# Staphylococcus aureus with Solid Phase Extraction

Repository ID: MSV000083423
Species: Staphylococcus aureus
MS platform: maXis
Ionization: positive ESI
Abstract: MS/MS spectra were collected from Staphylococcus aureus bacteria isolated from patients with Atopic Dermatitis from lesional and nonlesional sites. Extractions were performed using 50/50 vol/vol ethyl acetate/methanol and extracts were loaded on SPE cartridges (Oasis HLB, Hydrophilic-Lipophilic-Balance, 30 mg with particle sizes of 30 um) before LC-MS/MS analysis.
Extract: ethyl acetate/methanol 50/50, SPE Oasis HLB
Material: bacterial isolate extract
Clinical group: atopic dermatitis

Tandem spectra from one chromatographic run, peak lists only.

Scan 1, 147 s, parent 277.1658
mz,intensity
211.144,100
130.053,73
183.149,57
244.129,47
84.042,44
213.121,42
102.050,32
147.077,32
204.138,32
86.100,30
244.167,29
197.118,26
212.147,25
84.011,25
243.131,24
264.211,24
101.069,23
148.051,22

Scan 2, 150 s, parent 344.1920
mz,intensity
344.187,100
174.094,18
323.083,17
132.103,15
337.041,13
261.162,12
317.136,12

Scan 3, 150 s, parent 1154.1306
mz,intensity
943.996,100
945.014,25
944.978,14
943.885,11
336.153,10
666.006,7
786.449,7
823.346,7
175.029,7
389.085,7
421.223,6
453.951,6
944.924,6
675.995,6
357.838,5
477.980,5
918.169,5
834.380,5

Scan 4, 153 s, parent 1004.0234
mz,intensity
943.983,100
87.088,23
504.589,22
806.857,21
643.988,19
328.822,17
546.504,17
692.146,15
636.823,14
466.862,13
607.239,13
922.014,11
568.817,10
391.793,10
391.166,10
489.047,9
944.976,9
678.968,8

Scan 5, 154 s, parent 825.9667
mz,intensity
825.974,100
227.924,15
357.901,15
581.912,15
298.204,15
469.909,13
252.931,11
305.910,11
584.934,11
245.889,11
449.905,11
581.940,11
448.905,10
293.174,10
424.018,10
568.731,10
304.933,10
659.248,9

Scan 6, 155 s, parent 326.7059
mz,intensity
244.124,100
245.138,47
213.154,43
227.086,29
311.215,28
169.130,28
310.214,25
205.142,24
197.126,21
325.174,19
170.134,18
185.160,17
227.119,17
186.093,16
303.122,15
285.249,15
290.289,15
214.159,15

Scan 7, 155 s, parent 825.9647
mz,intensity
825.971,100
245.891,27
263.901,13
334.035,11
693.962,10
469.923,9
326.198,9
337.894,9
461.185,8
250.921,8
499.944,8
436.166,8
391.955,7
470.891,7
297.127,7
673.944,7
151.038,7
583.913,7

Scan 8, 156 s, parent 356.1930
mz,intensity
356.195,100
271.139,11
155.081,8
354.167,7
313.105,7
144.988,6
244.127,6
321.220,6
263.108,6
331.118,6
233.046,5

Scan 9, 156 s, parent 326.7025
mz,intensity
244.129,100
213.160,25
310.209,17
185.166,16
169.131,12
197.126,12
211.156,10
244.093,9
232.215,9
243.234,8
321.085,8
227.111,7
268.266,7
211.133,7
86.096,7
197.092,7
296.206,6
278.927,6

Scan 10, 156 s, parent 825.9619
mz,intensity
825.968,100
581.925,35
265.901,25
539.067,17
427.915,16
252.078,15
516.215,15
347.954,14
232.923,14
251.134,13
684.345,13
547.311,13
245.881,12
335.654,12
568.838,12
198.047,11
315.908,11
583.946,11

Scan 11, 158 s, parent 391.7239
mz,intensity
200.141,100
228.132,58
308.204,57
183.149,28
147.075,24
149.024,19
87.102,19
249.113,18
325.185,17
248.117,15
249.130,13
145.062,13
183.106,13
198.998,13
202.143,12
231.087,12
361.207,12
291.094,12

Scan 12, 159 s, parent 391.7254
mz,intensity
147.077,100
200.141,87
200.114,67
141.102,49
228.130,38
248.119,38
231.099,30
98.061,26
194.090,26
101.073,25
155.117,25
284.151,24
150.023,22
309.199,21
308.200,20
183.105,19
183.143,19
253.091,19

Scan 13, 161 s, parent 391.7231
mz,intensity
200.138,100
228.132,86
147.078,62
201.140,40
149.021,33
248.123,29
126.055,26
167.108,26
349.007,24
231.096,24
125.111,23
183.147,22
183.075,21
113.116,20
375.227,20
258.104,19
370.208,18
195.105,18

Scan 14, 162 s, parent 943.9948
mz,intensity
943.981,100
790.013,10
658.824,9
295.836,9
553.339,9
335.129,9
644.300,8
455.261,7
476.178,7
649.043,7
785.329,7
576.222,6
698.285,6
312.993,6
363.245,6
307.787,5
437.047,5
536.291,5

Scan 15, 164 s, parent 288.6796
mz,intensity
223.154,100
251.145,91
116.069,46
110.071,39
184.153,19
234.129,19
183.146,18
167.086,18
86.090,17
178.132,12
282.860,11
220.182,10
270.248,9
239.801,6
229.147,5
252.151,5
257.244,4

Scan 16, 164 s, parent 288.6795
mz,intensity
116.071,100
251.149,78
110.071,37
223.155,33
252.153,16
178.128,16
117.074,8
117.062,7
224.172,7
222.974,6
195.073,5
278.230,5
86.098,4
234.127,4
287.142,4
235.063,4

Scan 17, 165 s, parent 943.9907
mz,intensity
943.992,100
132.981,14
615.437,10
642.831,10
383.996,10
622.023,10
417.205,8
368.967,8
233.125,8
244.128,6
412.856,6
427.165,6
167.074,5
658.024,5
789.990,4
308.994,4
941.002,4
789.778,3

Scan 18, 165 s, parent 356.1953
mz,intensity
356.197,100
271.142,45
277.103,11
227.088,10
116.071,9
272.122,8
327.157,8
229.122,6
302.186,5
300.180,5
353.341,3
273.699,3

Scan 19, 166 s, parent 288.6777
mz,intensity
116.070,100
110.070,41
251.151,29
223.156,27
252.153,8
178.133,7
117.072,6

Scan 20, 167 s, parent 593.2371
mz,intensity
418.188,100
415.176,84
336.034,83
316.979,76
468.235,75
367.159,68
228.128,59
341.201,55
347.087,53
279.166,47
478.259,45
247.089,43
526.288,43
249.132,37
591.286,37
270.122,36
586.429,36
377.214,33

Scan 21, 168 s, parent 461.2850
mz,intensity
150.062,100
360.194,84
459.262,83
263.139,68
252.144,63
223.162,62
249.128,61
233.093,53
250.118,53
291.216,42
461.286,42
360.159,42
434.266,41
110.070,39
251.146,38
361.199,30
385.174,30
197.129,28

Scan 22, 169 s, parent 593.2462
mz,intensity
593.244,100
229.923,10
233.180,10
214.084,8
307.987,6
197.080,5
481.278,5
350.239,5
131.017,5
267.101,5
418.175,5
563.969,5
433.048,4
249.099,4
319.103,4
412.947,4
347.297,4
315.152,4

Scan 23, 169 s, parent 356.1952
mz,intensity
356.192,100
263.148,14
271.140,11
125.089,11
334.140,8

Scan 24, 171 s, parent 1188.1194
mz,intensity
267.110,100
943.994,96
268.112,20
945.006,16
604.781,8
269.133,8
174.061,7
945.890,6
265.087,6
483.119,6
477.085,6
597.949,6
268.074,6
483.152,5
943.173,5
203.056,5
258.257,5
354.092,5

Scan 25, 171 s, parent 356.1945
mz,intensity
356.194,100
314.935,11
244.131,9
242.116,8
116.069,8
197.064,8
235.152,8
291.092,8
245.097,8
158.958,7
304.136,7
303.183,7
263.087,6
277.262,6
340.988,6
271.140,5
120.986,5
311.131,5

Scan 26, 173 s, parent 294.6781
mz,intensity
116.070,100
263.147,16
167.091,10
117.062,8
188.017,7
264.152,6
229.155,6
225.045,5
236.157,5
235.107,5

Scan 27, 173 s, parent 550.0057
mz,intensity
326.202,100
115.957,62
315.152,31
229.168,29
201.133,28
183.144,24
250.913,23
244.107,21
181.955,20
150.056,19
528.490,18
236.991,18
257.134,17
261.115,17
297.908,17
327.204,17
261.071,16
339.942,16

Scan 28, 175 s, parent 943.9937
mz,intensity
943.987,100
86.095,14
276.040,10
481.189,10
198.896,10
304.145,9
558.251,9
742.195,9
629.997,8
422.303,8
941.051,8
447.207,8
534.267,7
932.939,7
496.229,7
248.067,6
836.763,6
435.059,5

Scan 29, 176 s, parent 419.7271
mz,intensity
230.111,100
231.114,16
252.130,15
217.132,11
337.215,11
213.089,10
365.217,9
183.152,8
155.085,8
399.214,8
267.101,6
327.079,6
240.159,6
166.088,6
247.133,5
302.161,5
371.201,5
199.142,5

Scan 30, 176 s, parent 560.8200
mz,intensity
555.315,100
248.121,88
147.076,56
453.238,42
243.104,42
226.116,34
242.146,28
166.063,25
249.117,25
454.244,25
183.149,25
231.105,24
538.326,23
235.098,23
116.067,22
440.757,22
537.866,22
341.171,21

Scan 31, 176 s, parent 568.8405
mz,intensity
230.112,100
226.119,15
231.117,13
468.244,9
213.087,7
339.200,5
228.172,5

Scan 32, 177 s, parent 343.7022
mz,intensity
229.154,100
214.130,22
169.106,17
215.134,15
230.162,11
186.134,10
311.180,8
197.107,6
120.078,5
312.186,5
293.173,5
321.146,5
231.163,5
137.071,4

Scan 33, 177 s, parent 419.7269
mz,intensity
230.112,100
365.216,17
252.131,13
217.130,11
399.202,10
155.079,9
337.221,9
183.147,8
231.117,6
342.180,5
245.125,5
213.086,4
366.220,4
371.209,4

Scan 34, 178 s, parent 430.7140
mz,intensity
359.207,100
217.131,88
245.127,44
423.181,31
213.085,28
216.120,27
351.091,24
154.081,24
230.108,23
373.232,22
233.074,21
387.999,21
246.130,20
252.119,20
422.199,19
218.122,17
340.202,17
360.161,17

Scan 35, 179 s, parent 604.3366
mz,intensity
555.310,100
556.312,33
453.247,26
340.163,25
226.120,20
248.120,19
147.077,13
458.259,10
308.195,10
454.250,8
409.245,8
173.127,8
198.125,7
228.133,7
312.195,7
183.149,6
341.165,6
557.326,6

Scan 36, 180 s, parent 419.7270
mz,intensity
230.112,100
245.128,19
213.085,17
231.115,14
183.150,13
365.217,9
116.071,8
399.206,8
366.216,8
252.129,7
240.166,6
337.216,6
360.760,6
359.148,6
155.079,5
232.123,5
365.239,5
156.087,5

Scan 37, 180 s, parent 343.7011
mz,intensity
229.152,100
326.160,64
302.210,57
214.125,49
227.113,49
262.902,49
169.113,48
311.181,48
294.155,36
326.017,34
312.843,14

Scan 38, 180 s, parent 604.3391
mz,intensity
555.312,100
340.159,27
556.310,21
248.123,17
226.117,15
147.076,14
453.241,12
183.146,10
537.298,9
173.130,9
341.163,7
557.308,7
425.239,7
458.255,7
130.048,7
427.245,6
312.178,6
322.150,5

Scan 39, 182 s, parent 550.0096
mz,intensity
200.137,100
326.204,33
201.142,26
250.112,23
459.236,23
250.909,21
317.163,21
509.468,20
215.139,20
228.123,20
88.041,19
418.208,17
113.962,16
493.240,15
247.929,15
490.187,15
387.163,15
532.287,15

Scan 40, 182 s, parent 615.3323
mz,intensity
173.129,100
248.125,87
340.163,55
245.127,42
556.304,40
98.062,40
534.260,36
367.248,32
116.069,32
558.787,30
577.294,29
341.174,28
488.236,28
555.302,27
378.185,26
500.216,25
518.274,25
264.143,24

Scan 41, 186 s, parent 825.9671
mz,intensity
581.936,100
358.881,79
676.356,73
579.922,64
469.927,63
339.901,62
436.938,62
359.243,59
271.078,55
244.122,53
419.192,52
561.927,50
181.089,45
207.073,44
303.937,44
427.904,44
474.922,42
582.952,42

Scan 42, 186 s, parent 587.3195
mz,intensity
587.324,100
211.142,36
270.103,26
452.223,25
326.220,23
198.125,21
267.942,21
286.175,21
178.133,20
303.176,20
100.039,19
418.156,18
183.145,18
449.163,17
224.068,15
546.989,15
261.111,13
255.053,13

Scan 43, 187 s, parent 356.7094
mz,intensity
229.154,100
240.146,52
230.164,39
152.080,21
217.140,19
291.154,18
169.113,16
249.125,16
295.062,16
280.127,14
212.119,13
212.150,13
337.208,12
320.165,12
96.078,11
247.115,11
183.117,11
313.199,11

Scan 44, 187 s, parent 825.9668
mz,intensity
825.971,100
120.080,20
245.891,18
335.900,14
581.928,13
675.646,13
670.808,13
227.925,12
263.903,12
234.153,11
225.129,10
274.931,10
533.178,10
337.225,10
360.906,10
583.872,10
255.947,9
559.924,9

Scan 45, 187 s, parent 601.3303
mz,intensity
601.339,100
300.190,86
555.313,46
277.166,33
211.142,29
485.225,22
324.202,22
347.154,22
85.023,21
517.288,18
358.167,16
210.093,16
183.154,15
249.178,15
425.065,14
437.193,14
554.250,14
203.147,14

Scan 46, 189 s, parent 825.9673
mz,intensity
825.974,100
583.927,16
581.933,12
245.892,11
230.116,10
789.858,10
246.924,10
534.248,10
823.031,10
268.889,10
693.962,9
317.894,9
469.916,9
660.262,9
233.057,9
475.216,9
584.935,9
139.055,8

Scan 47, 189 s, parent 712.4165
mz,intensity
712.419,100
223.124,25
439.250,22
229.154,20
323.184,17
558.006,14
211.150,14
360.210,12
706.432,12
199.116,12
180.064,12
547.315,12
709.300,12
212.105,12
367.132,12
230.118,11
357.174,11
397.226,11

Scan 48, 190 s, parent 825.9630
mz,intensity
825.970,100
245.896,19
581.935,12
322.151,11
411.725,10
631.988,9
378.923,9
469.912,9
422.235,9
204.998,9
789.954,9
693.932,9
447.908,8
209.101,8
335.895,8
191.958,8
567.917,8
248.916,7

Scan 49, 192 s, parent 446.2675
mz,intensity
326.205,100
425.263,25
196.064,18
154.156,17
183.108,17
282.133,15
357.128,15
255.161,15
183.152,14
226.122,14
227.125,14
229.150,12
312.171,12
243.077,12
281.131,12
323.126,12
244.155,11
376.218,11

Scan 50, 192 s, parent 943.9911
mz,intensity
943.994,100
328.170,10
416.147,10
343.218,9
200.138,9
530.296,9
352.160,8
212.102,8
848.367,8
821.344,7
296.181,7
552.298,7
251.120,6
540.236,6
906.086,6
378.091,6
570.091,6
321.932,6

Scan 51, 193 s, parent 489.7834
mz,intensity
326.205,100
229.151,51
173.125,26
340.162,20
453.241,19
230.148,16
226.114,15
454.234,12
127.091,12
115.085,10
357.201,10
198.124,9
201.124,9
116.065,9
226.061,9
215.115,8
339.884,8
415.198,8

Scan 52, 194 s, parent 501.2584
mz,intensity
230.114,100
215.141,10
173.125,7
233.128,6
231.120,6
408.203,5
201.119,5
213.087,5
217.131,5
337.219,4

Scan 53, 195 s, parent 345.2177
mz,intensity
229.152,100
251.148,37
110.069,31
223.151,28
230.156,8
171.095,7
252.150,6
161.105,6
301.140,5
178.130,5
212.147,5
136.081,4
330.182,4

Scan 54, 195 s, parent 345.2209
mz,intensity
229.153,100
251.150,55
110.071,47
223.155,31
230.159,15
178.134,14
183.150,10
252.153,8
330.184,6
116.070,6
319.207,5
234.142,5
254.159,5
224.150,4
229.032,4
213.144,4
253.149,4

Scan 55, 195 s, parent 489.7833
mz,intensity
326.208,100
226.123,37
453.250,33
173.128,32
229.151,32
327.210,31
201.123,27
340.156,22
243.107,15
326.162,15
341.168,11
454.257,10
308.196,10
180.116,9
391.147,9
184.123,9
208.076,9
227.134,9

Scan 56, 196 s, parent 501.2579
mz,intensity
230.113,100
215.137,38
173.125,30
261.119,20
201.117,19
301.190,19
245.123,12
213.087,11
167.077,11
262.172,11
337.223,10
399.186,10
136.076,10
86.087,9
327.208,9
185.095,8
426.239,8
312.197,8

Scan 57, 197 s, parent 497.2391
mz,intensity
116.068,100
136.074,65
376.184,60
279.130,43
358.133,43
261.114,31
230.074,31
247.101,24
117.069,23
313.110,22
245.119,21
248.101,21
341.114,20
171.070,19
276.128,18
295.094,17
252.143,17
390.232,16

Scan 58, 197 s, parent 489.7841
mz,intensity
326.205,100
229.157,41
327.211,22
201.128,19
340.155,18
173.130,18
173.102,12
312.164,12
229.131,12
110.059,11
425.256,11
453.246,10
102.056,10
391.209,9
295.145,9
467.081,9
226.112,8
341.177,8

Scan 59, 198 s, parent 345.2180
mz,intensity
229.152,100
251.147,60
110.069,40
224.163,33
223.156,30
138.058,26
184.152,25
251.116,22
115.086,21
305.967,21
230.153,18
185.057,14
299.086,14
300.912,13
178.134,10
93.039,7
327.202,7

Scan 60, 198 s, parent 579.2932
mz,intensity
229.153,100
440.248,21
230.157,20
212.102,12
185.094,9
167.080,9
309.153,8
183.150,7
570.785,7
256.133,7
207.112,7
350.130,6
213.104,6
343.194,6
310.151,6
535.232,5
419.190,5
490.228,5

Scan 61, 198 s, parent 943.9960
mz,intensity
943.983,100
216.099,11
424.477,10
364.105,10
333.188,10
259.146,9
450.206,7
371.067,7
322.148,7
363.024,6
251.136,6
466.250,6
278.141,6
297.829,6
474.913,6
527.278,5
887.460,5
392.106,5

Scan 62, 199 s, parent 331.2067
mz,intensity
331.204,100
303.170,14
225.745,6

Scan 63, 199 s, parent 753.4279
mz,intensity
215.132,100
654.362,68
226.117,50
653.350,38
453.245,35
216.137,31
316.186,31
308.196,29
638.367,29
391.690,23
173.128,20
197.126,19
178.109,19
313.146,18
357.205,18
484.192,18
523.287,18
540.266,18

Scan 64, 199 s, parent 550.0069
mz,intensity
230.113,100
365.219,18
231.117,17
183.147,16
240.172,16
245.129,15
263.137,15
507.260,15
230.008,13
250.194,13
303.158,12
337.221,12
441.256,10
301.129,10
484.285,10
116.066,10
115.960,10
244.135,10

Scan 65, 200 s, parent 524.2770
mz,intensity
171.148,100
199.141,70
425.206,57
245.117,28
480.269,22
425.714,20
336.166,19
486.248,18
200.147,18
283.144,16
449.239,15
508.239,15
426.712,15
508.176,15
376.695,14
116.072,13
481.258,13
514.768,12

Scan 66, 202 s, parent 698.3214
mz,intensity
229.153,100
217.075,31
462.224,22
189.089,19
440.255,19
698.325,19
230.159,18
228.137,16
288.119,13
365.174,13
395.173,12
183.147,12
441.246,12
266.117,12
466.204,11
226.088,11
252.093,10
446.195,10

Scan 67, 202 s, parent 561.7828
mz,intensity
235.149,100
230.118,70
263.141,42
136.073,33
360.210,30
503.216,23
251.157,23
474.286,22
218.133,22
194.100,21
235.114,21
245.137,21
302.065,20
236.146,19
120.076,18
507.263,18
217.129,18
215.139,17

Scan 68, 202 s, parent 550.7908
mz,intensity
230.113,100
231.114,25
263.139,22
365.211,12
217.135,12
337.223,11
235.143,10
136.077,8
338.224,7
497.276,7
183.148,7
232.116,6
133.057,6
245.126,6
507.261,6
233.133,5
366.218,5
479.258,4

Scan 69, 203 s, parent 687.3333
mz,intensity
229.152,100
440.250,40
288.117,18
534.220,14
167.079,11
185.090,11
230.154,10
343.193,10
619.266,10
332.128,9
441.253,9
212.099,8
217.082,8
211.142,7
357.174,7
213.097,7
314.139,7
265.151,6

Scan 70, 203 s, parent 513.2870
mz,intensity
245.113,100
217.133,22
171.149,14
233.164,11
199.141,9
227.104,8
342.177,8
472.295,8
104.052,8
103.055,8
343.184,7
325.055,7
240.156,6
133.051,6
167.112,6
324.163,6
455.264,6
196.085,6

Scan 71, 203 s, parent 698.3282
mz,intensity
229.157,100
189.081,35
230.159,32
279.141,31
558.298,30
375.208,29
333.106,29
261.123,27
321.155,27
349.149,27
458.201,27
529.239,26
288.101,26
234.130,25
360.154,25
211.149,25
480.185,25
485.234,25

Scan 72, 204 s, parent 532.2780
mz,intensity
443.233,100
330.152,43
331.150,36
245.120,17
233.039,17
203.136,16
304.153,14
529.267,14
273.127,12
254.042,11
217.068,11
87.097,11
247.916,10
302.166,9
413.078,9
229.933,9
457.130,9
514.278,8

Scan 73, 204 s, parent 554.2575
mz,intensity
554.263,100
370.137,17
252.133,15
257.047,15
329.206,13
364.164,13
315.195,12
234.128,11
416.180,11
437.222,11
529.687,10
489.018,10
110.071,10
274.199,10
198.139,9
235.150,9
230.112,9
355.010,9

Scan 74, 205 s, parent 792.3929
mz,intensity
792.392,100
229.154,67
227.105,54
548.272,49
790.408,45
326.167,45
383.232,38
471.208,36
261.122,32
199.112,31
286.181,31
245.117,29
327.173,26
549.257,24
233.131,23
337.216,22
435.116,22
570.303,19
